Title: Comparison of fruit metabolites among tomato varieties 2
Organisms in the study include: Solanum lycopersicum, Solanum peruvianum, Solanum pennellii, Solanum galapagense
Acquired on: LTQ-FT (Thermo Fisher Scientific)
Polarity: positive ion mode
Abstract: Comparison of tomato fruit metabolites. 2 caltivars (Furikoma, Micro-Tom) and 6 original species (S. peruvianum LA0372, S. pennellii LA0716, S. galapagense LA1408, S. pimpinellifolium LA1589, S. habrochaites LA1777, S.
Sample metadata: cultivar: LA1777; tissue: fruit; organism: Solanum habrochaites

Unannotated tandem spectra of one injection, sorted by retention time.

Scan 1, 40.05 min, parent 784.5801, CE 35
319.3388	84
387.2496	277
502.4589	63
503.5349	141
504.4875	247
521.4156	166
522.4371	99
534.1669	112
575.3240	69
599.4565	184
607.7191	73
632.1425	59
643.4283	999
644.8762	97
701.7296	66
710.8640	65
739.4196	62
748.1590	60
759.7580	90
761.2792	93
764.4124	99
766.3615	81

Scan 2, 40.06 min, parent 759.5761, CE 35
282.2603	145
300.2367	158
455.0909	197
472.8012	98
478.4884	560
483.2770	86
484.1156	98
492.3489	215
496.3094	999
497.3140	330
502.4048	453
503.5292	933
520.3117	310
521.3950	84
575.1064	122
576.4756	102
603.9439	77
618.3094	271
678.7399	98
700.8264	139
735.3564	53
741.5526	101

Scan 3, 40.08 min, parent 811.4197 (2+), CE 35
666.1962	158
680.1749	486
680.9135	159
722.7939	128
723.4482	59
728.1006	55
736.7827	999
737.4802	328
788.2972	177
789.0440	71
793.5568	128
802.1623	45
994.4033	29
995.3470	34
1065.4807	51
1066.4597	71
1164.5735	96
1165.5050	181
1166.4629	56
1221.5120	37
1222.5952	66
1223.5496	29

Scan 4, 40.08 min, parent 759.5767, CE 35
248.9652	154
310.1173	88
423.2845	88
478.5700	523
479.7120	395
491.5482	197
496.3204	899
497.3834	321
502.5549	999
503.3713	789
520.4984	122
574.5716	312
575.3903	154
576.4421	117
587.4737	204
597.2519	208
622.1926	124
661.2616	131
692.4133	343
734.9697	707
735.9723	204
741.4073	146

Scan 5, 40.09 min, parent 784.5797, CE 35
311.3787	22
317.3588	30
387.4034	64
405.2001	34
449.1691	42
502.1495	87
503.3358	163
504.3962	296
520.2289	46
521.2536	176
522.4171	213
553.7336	126
559.7768	40
586.4111	44
597.4705	24
599.6136	256
643.4787	999
663.1820	34
688.2278	47
741.4320	39
766.5435	79
767.4312	43

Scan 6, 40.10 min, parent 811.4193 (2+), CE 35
308.2267	36
666.3425	142
680.2335	492
681.1147	183
722.7754	95
723.5225	49
728.1736	65
736.7650	999
737.4876	392
788.3721	161
788.9798	63
793.6745	84
802.1956	44
995.4011	32
1065.4667	39
1066.5068	57
1164.5970	90
1165.5389	182
1166.5732	53
1221.6681	52
1222.6140	84
1223.5979	33

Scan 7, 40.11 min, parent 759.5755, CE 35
225.2213	215
281.2472	70
282.1417	157
295.2379	77
331.2254	122
349.6710	147
455.3234	471
478.3047	387
479.1338	516
496.1419	223
497.5417	188
502.3903	432
503.2391	999
520.4866	93
521.2731	234
574.1533	263
618.4172	259
621.5261	111
691.7527	110
737.4366	259
740.6194	67
741.2847	74

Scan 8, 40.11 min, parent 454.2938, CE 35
174.8969	24
313.2720	779
393.3281	33
436.2267	999
444.7174	22

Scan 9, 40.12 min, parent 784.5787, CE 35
387.1302	160
394.4437	115
502.3956	170
503.1564	323
504.1937	273
520.7612	426
521.5711	85
522.2648	257
553.4769	271
574.5618	125
587.4836	80
589.6758	84
606.3447	72
619.2500	86
643.0812	811
643.6916	999
653.8839	81
740.6890	73
741.5665	136
758.5364	73
766.0587	157
767.1942	85

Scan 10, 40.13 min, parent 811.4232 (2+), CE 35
666.2014	151
666.9866	50
680.2259	527
680.9688	136
723.0556	171
728.1896	50
736.7625	999
737.4788	318
788.3135	201
788.9977	94
793.5235	91
794.4814	26
802.1490	38
995.4233	38
1065.4036	42
1066.4723	62
1164.6624	88
1165.5602	185
1166.5907	49
1221.4453	38
1222.4828	103
1223.6523	32

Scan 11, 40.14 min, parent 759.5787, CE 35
321.3382	70
367.1617	135
455.1694	194
478.5768	734
479.4908	416
481.4813	131
496.4075	999
497.3196	524
502.4946	599
503.4005	745
505.5274	102
520.2317	125
574.7250	82
576.5041	158
577.5839	102
587.2278	259
590.2339	344
599.8399	261
618.4483	129
643.5848	165
667.2471	199
735.3253	383

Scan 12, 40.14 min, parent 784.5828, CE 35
241.0251	68
445.2325	45
502.4562	221
503.3729	183
504.4162	184
520.5777	111
521.4211	128
522.5824	106
530.9662	44
548.4744	86
557.9528	69
559.6869	185
599.1739	109
601.6758	49
625.3719	55
643.3107	999
714.5372	42
725.5410	87
728.3168	44
741.4576	65
766.2469	196
766.9158	42

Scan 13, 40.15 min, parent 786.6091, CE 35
388.3755	51
394.9230	165
455.0572	60
467.4731	77
486.2947	80
502.3871	60
506.3764	218
528.1928	64
530.2772	135
553.6746	999
554.4993	171
573.3636	63
584.2830	73
601.4300	188
620.5486	58
624.2034	55
645.4487	126
734.3747	108
736.3858	91
740.2369	104
756.4079	50
767.9611	149

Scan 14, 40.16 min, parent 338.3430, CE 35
109.1374	31
111.1326	32
123.1030	33
137.1806	26
153.1721	32
156.0956	33
167.0808	27
177.2309	47
184.2378	44
191.2072	38
205.1911	35
209.1822	24
219.2339	27
268.1983	60
282.3039	59
303.3246	759
321.2863	999

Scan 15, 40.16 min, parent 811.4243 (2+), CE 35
665.8376	70
666.4909	135
680.2110	612
680.9675	164
722.8048	184
723.5185	51
728.5638	47
736.5089	529
737.2161	999
788.2476	223
788.9654	78
793.6269	108
801.7639	60
994.3930	31
995.4387	36
1065.4288	55
1066.4502	84
1164.4984	121
1165.5220	172
1166.5464	58
1221.4724	39
1222.5237	83

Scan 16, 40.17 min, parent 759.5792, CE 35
320.8719	186
341.2533	358
359.1655	165
423.1103	227
456.3304	411
466.3979	381
472.5336	161
478.4078	530
479.3799	270
496.2864	818
498.9960	248
502.2995	999
503.5647	647
550.5545	157
573.2564	196
574.5585	423
575.3310	151
577.4860	340
599.9150	217
616.5591	207
679.5867	147
735.1515	477

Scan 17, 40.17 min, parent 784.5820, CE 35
331.2445	52
387.2650	188
474.5167	53
503.9037	136
504.5324	156
519.8806	43
522.4003	118
528.2609	45
553.4639	73
577.5716	57
599.4459	87
613.2521	60
618.3900	45
643.5486	999
665.3444	44
724.8795	70
728.3798	87
731.4592	58
744.3934	137
748.2983	52
750.2651	79
766.3323	113

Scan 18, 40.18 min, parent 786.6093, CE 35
388.4071	54
447.1526	41
478.3938	39
502.3629	95
506.4671	175
510.5296	39
520.3189	61
522.2119	48
524.2435	82
553.5803	999
554.4756	170
558.5786	53
601.3508	122
624.3547	54
627.4669	46
642.4233	46
644.6229	79
645.5640	101
712.8704	74
763.6851	75
768.1716	56
777.3659	69

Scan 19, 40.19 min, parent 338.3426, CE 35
111.1267	51
114.1401	23
123.1602	22
125.0939	29
135.1779	54
149.1593	61
153.1910	25
156.1024	27
163.1879	67
177.2067	40
184.2059	40
198.2020	45
205.1477	32
219.2454	23
226.2476	75
233.2602	29
240.2413	82
254.2561	67
268.2460	75
282.3437	34
303.2751	731
321.3172	999

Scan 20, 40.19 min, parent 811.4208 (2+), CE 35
666.5355	133
680.2668	557
680.9850	183
722.7629	91
723.5215	29
727.7390	42
728.4453	25
736.7411	999
737.4809	313
788.3153	204
789.0029	71
793.4162	55
794.1302	87
994.3172	27
995.4958	50
1065.4318	61
1066.3994	81
1164.5425	74
1165.5410	153
1166.4993	57
1221.4347	30
1222.5138	101

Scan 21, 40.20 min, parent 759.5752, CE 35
281.9790	64
336.2809	87
342.0688	107
419.7413	78
478.2745	999
479.5306	186
480.2524	79
496.2566	722
497.3917	105
502.3732	630
503.4767	681
520.3297	204
521.3438	77
541.2538	72
574.0422	141
575.2759	135
579.4399	104
587.2927	90
597.4846	108
618.2874	85
734.9293	143
736.7050	95

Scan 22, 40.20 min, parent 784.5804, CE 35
318.9860	101
329.3914	72
372.4431	58
387.2426	286
502.3580	184
503.4203	85
504.5734	565
553.8182	418
589.5998	106
599.5722	159
600.4330	73
618.0715	99
643.3153	999
656.3876	66
687.1401	204
712.4880	77
730.2225	100
732.1544	84
741.4178	111
752.2859	107
766.7093	179
768.3949	197

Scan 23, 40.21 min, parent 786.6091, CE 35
365.4211	162
388.1995	118
389.2106	171
437.6635	92
439.3574	220
453.9917	151
478.4843	109
502.4543	999
503.2766	146
504.7392	144
506.3679	145
523.9988	230
548.4614	92
549.0800	337
553.9703	646
568.5005	112
603.5955	243
645.4550	736
716.3471	128
743.4489	118
768.1687	248
778.5649	141

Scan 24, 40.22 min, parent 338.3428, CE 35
109.0884	28
111.1222	35
121.1539	28
123.1281	35
125.0500	24
135.1130	63
149.1777	59
163.2108	93
184.1600	32
191.2071	47
198.2459	52
212.1569	54
219.1600	33
226.2066	64
237.2801	22
240.2591	55
254.2981	65
268.3138	82
282.2025	66
321.2499	999

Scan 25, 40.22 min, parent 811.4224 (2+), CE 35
666.2772	118
666.9606	27
680.2311	465
681.0732	181
722.7888	101
723.4306	49
728.0027	56
736.7556	999
737.4153	250
738.0473	46
788.3135	108
788.9503	48
793.6465	104
801.9794	32
995.4609	42
1065.3682	35
1066.3984	67
1164.5172	90
1165.5131	151
1166.5847	54
1222.5333	69
1223.6689	33

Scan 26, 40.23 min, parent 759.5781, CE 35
422.1546	123
437.5044	143
478.2899	719
486.1989	66
489.3588	108
496.3571	897
497.6047	325
502.4996	999
503.3329	329
515.0165	107
521.3204	168
570.4890	183
575.1684	47
576.4610	235
578.1610	187
600.6297	95
618.3563	133
703.4061	114
715.2802	96
717.1448	159
732.2445	72
736.8873	176

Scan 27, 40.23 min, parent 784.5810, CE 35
267.0768	102
361.2136	111
387.4138	380
467.6530	56
493.4597	84
501.7286	74
502.5447	111
503.7843	356
504.8148	58
522.3995	194
548.5097	122
553.2510	93
564.2624	58
592.5884	92
599.5366	81
615.3935	135
620.8248	134
622.4001	61
643.4031	999
644.1089	115
756.4043	58
767.3188	92

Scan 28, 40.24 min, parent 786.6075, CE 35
502.5461	409
503.4555	372
506.2883	354
524.5737	642
553.6164	677
554.3508	486
559.8384	330
591.5048	200
592.8260	231
600.8599	261
603.5638	244
616.1465	196
644.6492	256
645.4500	999
658.0117	200
688.1881	277
705.3879	173
711.3916	163
743.2040	199
750.2651	168
758.2896	170
767.5211	198

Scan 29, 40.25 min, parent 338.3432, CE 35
109.1326	29
121.1582	30
135.1311	63
139.0698	24
149.0952	63
151.1867	30
153.1920	27
163.1796	51
184.1839	39
191.2090	38
198.2285	52
212.1890	71
223.2186	27
226.2563	71
233.2285	29
240.2997	68
254.2648	67
268.2831	49
282.2841	42
296.2745	24
303.3604	761
321.2729	999

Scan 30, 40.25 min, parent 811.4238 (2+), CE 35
308.2505	28
666.2874	168
667.0072	33
680.2557	445
681.0079	140
723.0483	131
728.4791	39
736.4273	248
737.0976	999
788.5306	197
793.5121	58
794.4084	45
802.2464	48
994.7609	27
1065.4750	34
1066.5442	67
1164.5249	79
1165.5117	156
1166.5952	62
1221.5859	38
1222.5818	95
1223.6489	26

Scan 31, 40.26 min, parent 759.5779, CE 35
451.0934	109
455.4883	81
472.1351	161
478.4383	387
496.2172	999
497.3591	727
502.4099	367
503.1864	765
521.5875	163
574.5383	81
576.2962	181
577.9554	72
587.2275	91
597.2544	164
618.5950	151
687.0543	237
716.4307	78
732.7814	184
735.3954	772
736.2487	118
741.4195	337
742.1719	205

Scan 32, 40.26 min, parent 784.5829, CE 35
351.3212	64
387.3984	265
473.4387	46
502.4461	176
503.5839	172
504.2993	164
519.1580	50
520.7012	43
521.6964	48
522.3452	145
534.6690	64
537.8882	64
599.2115	204
601.2601	62
642.9543	70
643.5991	999
687.9523	95
714.4575	58
716.7245	57
732.1202	63
746.2623	70
766.3882	171

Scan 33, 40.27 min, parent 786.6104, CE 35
365.2579	231
397.7389	214
489.3286	144
502.3961	468
503.4437	160
506.4114	999
524.3959	748
533.5223	343
553.4365	282
554.2469	217
567.6082	207
570.3851	253
578.3505	150
601.4869	156
624.4319	529
643.9372	230
645.5558	506
679.9353	146
708.4526	204
731.5496	220
753.8964	184
768.0634	321

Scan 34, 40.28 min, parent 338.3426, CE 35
109.1120	23
121.0307	26
125.1305	22
135.1606	46
139.0373	26
149.1392	71
153.1980	25
156.1325	30
163.1737	52
170.2076	50
184.2100	38
191.1818	43
195.1663	23
212.2614	46
219.2715	28
223.1060	23
233.2946	25
268.2610	76
282.3357	54
303.3504	741
321.2156	999

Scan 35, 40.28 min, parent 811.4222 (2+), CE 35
666.2028	80
666.9296	50
671.6823	23
679.8257	99
680.4390	425
722.9693	122
728.0818	32
736.9241	999
737.9321	41
788.3458	147
789.1129	46
793.6894	67
802.0961	35
995.4592	29
1065.3645	31
1066.4666	70
1164.4626	78
1165.4762	153
1166.5651	45
1221.4233	23
1222.4408	56
1223.6064	22

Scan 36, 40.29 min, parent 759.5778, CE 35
358.2826	321
425.3355	249
467.2957	96
478.1517	154
479.0557	165
496.2803	745
497.4446	242
500.3432	136
502.1904	999
503.4728	276
520.3704	83
569.8832	102
576.5789	312
587.5452	87
589.1542	154
597.6691	107
622.2636	90
630.5526	122
699.0031	97
739.6080	96
741.5363	92
742.5621	274

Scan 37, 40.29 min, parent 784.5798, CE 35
220.1057	43
331.4078	104
351.3136	63
387.3203	248
404.2235	54
446.4213	58
502.3750	210
503.2620	230
504.3880	118
520.8064	125
521.5602	116
548.4904	120
553.3985	723
554.0184	57
559.6060	120
599.5982	127
601.5191	134
623.1374	69
625.1309	102
643.3660	999
741.1055	171
766.4308	241

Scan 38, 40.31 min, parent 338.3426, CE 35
109.1078	24
111.1122	26
121.1546	31
123.0905	24
125.0904	27
135.1532	40
142.1651	37
153.1432	25
156.1846	39
163.2086	42
177.1837	40
184.2309	47
198.2178	50
209.1763	23
212.1846	51
219.2717	42
240.2583	69
247.2617	20
254.3177	61
282.2420	42
303.3601	688
321.2306	999

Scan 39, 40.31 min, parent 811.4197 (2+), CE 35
308.2117	24
666.1920	91
666.9511	38
680.2664	376
680.9830	127
722.9984	95
727.8740	36
736.9231	999
737.9169	48
788.5062	155
793.6375	93
802.0801	46
994.5820	20
995.5179	25
1065.3848	38
1066.4081	61
1164.4525	50
1165.5085	133
1166.4911	44
1221.5459	26
1222.5271	81

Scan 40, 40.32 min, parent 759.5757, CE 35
422.3946	88
478.3319	965
479.7950	116
484.4189	84
496.3296	647
497.5060	239
502.3691	999
503.4235	562
504.5880	151
520.3292	190
521.5572	112
533.3200	222
535.3763	149
542.4972	213
573.1362	316
575.4537	114
577.1391	127
600.3722	70
632.7947	80
687.3541	241
735.2079	80
736.4765	155

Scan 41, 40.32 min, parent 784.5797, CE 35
331.2277	50
341.2091	52
369.0401	112
385.3978	80
387.3577	321
455.4968	107
500.5536	40
502.3869	66
503.5485	159
520.5546	70
521.4517	115
522.4136	290
591.3871	58
599.5004	174
643.3154	999
672.7433	56
704.5414	91
725.2134	52
740.8516	50
744.1966	52
753.0955	121
766.2584	77

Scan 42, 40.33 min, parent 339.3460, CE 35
109.1219	22
135.0751	27
136.0992	32
149.1840	33
163.1148	29
164.1238	26
170.1774	20
177.1822	23
212.2657	25
213.1957	32
227.2204	37
255.2766	51
304.3163	699
322.2346	999

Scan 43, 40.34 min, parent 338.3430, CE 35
111.1134	44
125.1100	36
137.1744	25
153.1082	26
163.1855	66
170.1985	31
177.1607	39
184.1944	40
193.1838	22
195.1304	20
198.1888	34
223.1623	24
233.1942	26
240.2323	76
247.2226	22
268.2986	58
282.2386	67
296.3425	20
303.3384	795
321.2186	999

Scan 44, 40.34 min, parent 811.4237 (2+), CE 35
308.3018	32
456.3033	26
666.4092	159
680.2659	540
680.9995	111
722.9611	173
728.1387	63
736.7603	999
737.5607	325
788.5296	212
793.6531	121
794.3658	26
994.5434	38
995.4853	34
1065.3657	38
1066.4668	61
1164.5048	94
1165.5093	151
1166.6003	54
1221.4570	29
1222.4590	93
1223.4148	28

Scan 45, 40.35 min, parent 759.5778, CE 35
377.7994	109
400.3875	209
449.1207	110
454.3984	123
455.1498	199
478.3653	138
496.3631	999
497.5003	198
502.2868	757
503.2152	499
520.3683	303
521.4873	166
547.3306	116
560.1561	144
573.4486	197
574.5997	228
575.3693	155
576.5024	235
597.2938	152
739.5375	135
740.6385	137
749.0058	175

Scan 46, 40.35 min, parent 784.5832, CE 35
224.0661	32
320.2532	31
371.2554	86
387.3127	85
463.1459	37
502.5950	123
503.4237	197
510.3325	26
520.1986	116
521.5644	117
522.5816	34
539.4240	36
553.3539	66
599.5859	179
601.5472	81
643.3756	999
645.1603	122
668.3192	23
725.6109	68
729.1468	22
756.1243	81
766.2537	190

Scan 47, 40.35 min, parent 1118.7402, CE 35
498.2891	215
609.2874	324
610.1197	731
629.5209	160
831.4497	999
926.8646	261
1100.8757	293

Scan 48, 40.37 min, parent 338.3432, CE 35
123.1252	22
128.0981	28
149.1683	59
151.1476	21
153.0796	25
167.1557	20
177.1992	35
181.1982	21
191.2121	49
198.2065	37
205.1732	31
212.2516	63
219.2585	26
226.2166	58
240.2790	68
268.2805	72
282.3252	40
296.3712	27
321.2413	999

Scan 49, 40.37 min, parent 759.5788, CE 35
281.0824	160
281.9105	62
326.9421	63
478.4147	233
479.4147	187
481.3962	75
496.3077	705
497.2557	508
502.2537	619
503.4297	999
520.2375	149
530.0854	57
535.4588	53
548.6876	75
597.7068	56
600.1017	129
619.9583	88
660.6465	301
661.3617	163
668.9606	183
713.2649	52
734.6955	122

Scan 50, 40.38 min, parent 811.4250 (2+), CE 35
308.2458	29
666.4268	193
680.3675	589
681.3513	39
722.7509	125
723.5510	64
728.1464	73
736.7704	999
737.4731	348
788.4180	191
789.2397	59
793.7052	96
794.4872	37
802.1403	40
995.5093	42
1065.5066	38
1066.4741	80
1164.4557	90
1165.5071	209
1166.4714	49
1221.4923	30
1222.5367	94

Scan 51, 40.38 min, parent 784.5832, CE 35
298.2782	65
319.2874	60
320.2473	50
340.8329	43
387.7321	177
397.4788	42
444.4016	42
466.3515	62
502.2967	170
503.4032	114
504.5575	89
520.2235	80
522.4965	190
599.6627	145
643.5715	999
645.4017	79
670.0109	57
703.8808	70
726.3275	104
741.5667	71
765.3237	40
766.3732	325

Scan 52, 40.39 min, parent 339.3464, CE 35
135.1215	22
149.1234	35
163.1439	40
192.2093	24
199.1804	25
206.2603	21
234.1254	29
240.2121	33
241.2794	41
255.2589	54
269.2481	39
283.2966	27
304.3603	719
322.2456	999

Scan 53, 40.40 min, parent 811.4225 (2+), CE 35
666.2112	151
666.9963	44
680.2075	454
680.9172	173
722.8184	124
723.5276	55
727.9814	48
736.7496	999
737.4691	318
788.4971	211
793.6418	80
794.4520	29
802.2061	55
995.4250	45
1065.4757	31
1066.4954	89
1164.4976	80
1165.5024	203
1166.4628	80
1221.5281	28
1222.5527	79
1223.4915	39

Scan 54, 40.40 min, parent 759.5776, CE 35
324.3277	226
455.4399	400
478.4755	791
479.4255	332
496.3679	999
497.5559	389
502.4400	980
503.3115	261
520.4088	104
530.5715	92
534.5875	144
535.2402	131
549.0322	147
574.4498	215
575.7508	612
639.4185	129
643.4328	163
723.5906	173
728.4824	190
735.3605	131
736.1420	263
741.2947	209

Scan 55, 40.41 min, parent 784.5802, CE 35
319.3376	122
374.2943	89
387.2195	197
412.0680	61
484.2659	83
502.3217	139
503.4731	244
504.4785	210
520.4518	79
521.4247	162
522.4352	58
554.1342	165
570.5712	105
575.5798	66
599.5941	151
609.3371	54
617.9039	53
643.4200	999
658.4965	78
686.4606	54
741.1809	113
765.9752	123

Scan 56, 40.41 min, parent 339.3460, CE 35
109.1421	21
111.0295	20
121.0791	24
142.1788	23
150.1761	29
163.2039	29
198.2454	26
199.2550	26
212.2621	24
220.2537	26
234.2802	29
254.2735	24
255.2277	47
269.3346	40
283.3364	26
304.2463	789
322.3291	999

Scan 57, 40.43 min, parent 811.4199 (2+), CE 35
666.2496	115
666.9485	34
679.9248	149
680.5404	426
681.5327	45
722.9654	175
728.5887	35
736.4421	206
737.0430	999
737.9753	47
788.5094	254
793.6749	118
802.0837	37
994.5236	33
1065.4282	42
1066.5028	61
1164.5311	72
1165.4982	174
1166.5181	58
1221.6417	42
1222.5645	72
1223.5809	34

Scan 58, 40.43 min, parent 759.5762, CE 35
235.0884	42
288.1881	84
323.3651	43
420.4452	94
455.0914	77
478.2599	477
496.3762	999
497.1891	129
502.3701	587
503.3725	111
520.5843	178
547.3470	149
575.7854	119
593.0592	156
598.3790	86
620.6862	60
624.0776	87
638.9827	169
659.2698	62
717.9359	112
735.0662	147
741.0781	224

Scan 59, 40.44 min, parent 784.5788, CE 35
267.2019	55
318.2768	106
387.2606	341
502.2845	167
504.5381	176
521.2646	108
522.2758	192
536.5441	77
575.6693	69
579.1060	57
592.4367	85
594.5435	72
599.4844	357
643.6134	999
650.4693	59
694.1879	73
702.3524	183
726.5139	55
738.1246	175
755.3724	195
766.1812	228
775.4022	257

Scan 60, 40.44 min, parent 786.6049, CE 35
275.3385	65
337.0873	79
347.3975	51
349.3220	38
494.4807	73
502.2054	251
504.4631	47
506.2248	103
521.4008	84
524.4878	248
553.7755	999
554.4424	59
558.1252	99
560.3923	55
567.7866	127
601.5311	40
609.1665	57
645.6083	227
715.3874	70
731.7917	49
752.4050	39
768.2124	213

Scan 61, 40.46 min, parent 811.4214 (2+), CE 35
308.2087	28
665.7783	26
666.5035	123
680.3708	597
722.7870	92
723.5721	50
728.1091	66
736.7839	999
737.4708	304
788.5632	206
793.6410	118
802.2385	45
994.4416	28
995.4816	33
1065.4205	42
1066.4781	71
1067.4993	26
1164.5430	80
1165.5375	177
1166.5502	58
1221.5322	37
1222.5612	87

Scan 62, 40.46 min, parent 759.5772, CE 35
375.0104	145
399.1059	207
453.0936	192
455.3554	353
478.3299	999
479.3361	659
496.2692	452
497.3480	584
502.5764	455
503.2791	602
527.3376	251
574.7124	460
575.5352	140
576.6329	899
579.6839	144
619.9692	533
630.9883	149
661.5536	340
688.3603	184
705.4844	347
735.2226	213
750.3319	213

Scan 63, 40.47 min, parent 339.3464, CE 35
123.0575	21
135.1772	33
138.1148	25
150.1624	27
178.1867	26
184.1973	25
198.1824	22
210.1930	20
213.2381	41
227.2886	40
240.2370	24
269.3306	36
283.3488	37
304.2994	691
322.2471	999
